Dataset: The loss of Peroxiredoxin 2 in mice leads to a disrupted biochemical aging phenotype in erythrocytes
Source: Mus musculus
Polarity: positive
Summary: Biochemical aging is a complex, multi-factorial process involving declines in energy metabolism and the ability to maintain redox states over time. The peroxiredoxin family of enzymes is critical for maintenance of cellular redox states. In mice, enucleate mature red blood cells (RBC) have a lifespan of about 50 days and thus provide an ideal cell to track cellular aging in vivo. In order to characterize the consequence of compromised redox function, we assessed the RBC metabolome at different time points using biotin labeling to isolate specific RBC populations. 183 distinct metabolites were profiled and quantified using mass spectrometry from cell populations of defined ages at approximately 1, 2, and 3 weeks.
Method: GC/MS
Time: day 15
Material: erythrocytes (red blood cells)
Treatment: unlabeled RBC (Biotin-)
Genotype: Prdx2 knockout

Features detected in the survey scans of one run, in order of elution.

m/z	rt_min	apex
400.9	14.80	6.8e4
359.3	14.80	6.5e4
313.1	14.81	6.8e4
357.2	14.81	1.0e5
134.2	14.81	9.8e4
267.9	14.81	7.0e4
199.4	14.81	6.8e4
222.2	14.82	7.2e4
146.0	14.83	9.2e4
68.7	14.83	7.2e4
295.2	14.85	7.7e4
279.4	14.85	6.4e4
326.0	14.86	1.3e5
248.9	14.86	9.7e4
195.2	14.86	8.4e4
269.1	14.86	1.1e5
87.1	14.86	7.9e4
205.6	14.86	1.8e5
204.5	14.86	1.1e5
194.2	14.86	7.1e4
298.7	14.87	7.1e4
401.2	14.87	8.9e4
430.3	14.87	7.5e4
205.2	14.88	1.6e5
356.1	14.88	1.2e5
339.3	14.88	6.3e4
130.8	14.88	8.6e4
429.4	14.88	1.4e5
203.8	14.88	7.6e4
284.3	14.88	6.5e4
190.2	14.89	8.5e4
115.1	14.89	6.8e4
251.0	14.89	9.9e4
324.6	14.90	9.0e4
428.7	14.90	7.9e4
268.2	14.90	6.6e4
399.2	14.90	7.9e4
146.3	14.91	1.4e5
205.5	14.91	1.3e5
338.3	14.91	6.6e4
